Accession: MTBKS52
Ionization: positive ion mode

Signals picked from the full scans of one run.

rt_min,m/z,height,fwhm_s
2.05,133.110,5.2e1,4
2.05,152.059,4.1e1,3
2.08,156.964,9.6e0,4
2.09,186.970,3.8e1,6
2.10,141.960,7.6e1,5
2.10,111.021,2.9e1,6
2.11,210.958,3.0e0,5
2.11,102.101,5.1e0,4
2.14,147.974,3.5e0,4
2.16,147.070,6.1e0,3
2.18,111.026,3.9e1,7
2.21,154.963,1.9e1,3
2.21,137.051,3.0e0,3
2.22,114.992,1.3e1,4
2.23,202.943,1.0e1,4
2.23,241.906,5.1e0,3
2.24,130.022,4.1e0,5
2.25,113.966,3.2e1,13
2.25,275.108,2.6e1,4
2.27,130.969,5.9e1,19
2.27,186.953,2.4e1,5
2.27,128.951,2.3e1,3
2.27,191.074,1.4e1,2
2.27,102.096,9.1e0,7
2.27,110.018,1.1e1,8
2.28,129.048,9.1e0,6
2.29,107.064,5.1e0,5
2.29,178.131,4.1e0,6
2.32,201.981,3.0e0,3
2.33,182.974,1.6e1,3
2.34,149.947,1.0e1,7
2.35,111.021,4.4e1,9
2.38,130.017,1.1e1,5
2.38,142.963,7.1e0,5
2.39,100.506,7.9e0,5
2.40,128.950,2.8e1,2
2.41,129.034,1.4e1,9
2.44,113.966,3.5e1,7
2.44,114.979,1.7e1,4
2.44,234.948,7.1e0,4
2.44,139.957,5.1e0,4
2.44,307.101,8.9e0,4
2.45,137.062,4.1e0,4
2.46,130.971,6.4e1,6
2.46,128.948,2.7e1,3
2.48,115.974,4.1e0,5
2.49,117.935,1.0e1,3
2.55,101.042,8.1e0,3
2.57,137.066,4.3e1,3
2.58,111.026,4.2e1,9
2.58,114.966,1.6e1,5
2.58,112.016,1.4e1,8
2.60,111.523,5.1e0,3
2.60,102.030,8.1e0,4
2.60,139.994,6.1e0,3
2.61,171.994,1.7e1,5
2.62,113.970,3.3e1,5
2.63,112.024,1.3e1,8
2.66,155.031,6.9e1,4
2.67,355.102,3.6e1,3
2.67,158.006,2.3e1,5
2.69,128.951,2.8e1,4
2.69,147.044,6.8e0,5
2.71,188.964,5.1e0,4
2.72,141.960,5.3e1,4
2.74,130.011,1.7e1,4
2.75,202.949,1.4e1,7
2.76,145.941,8.9e0,5
2.77,141.963,5.8e1,5
2.77,100.515,7.1e0,4
2.77,159.950,7.1e0,3
2.78,130.970,7.1e1,14
2.82,111.022,4.9e1,16
2.82,110.021,1.8e1,6
2.82,210.932,1.1e1,4
2.82,149.947,7.1e0,4
2.83,303.903,9.1e0,3
2.83,102.009,9.1e0,4
2.87,111.510,3.0e0,7
2.88,102.089,5.1e0,7
2.88,234.937,5.0e0,5
2.90,113.969,3.7e1,4
2.90,147.044,1.0e1,4
2.95,110.021,2.2e1,13
2.96,158.005,2.8e1,4
2.98,184.986,1.4e1,4
2.98,171.992,1.5e1,6
2.99,141.965,6.2e1,5
2.99,234.940,8.1e0,4
3.00,123.049,5.1e0,5
3.02,169.976,1.6e1,4
3.02,130.015,9.1e0,4
3.03,141.956,4.1e1,5
3.04,130.968,7.1e1,11
3.05,186.958,5.0e1,4
3.06,202.953,1.5e1,8
3.08,111.024,5.6e1,11
3.08,143.961,1.3e1,4
3.08,100.506,9.0e0,13
3.10,102.105,4.1e0,4
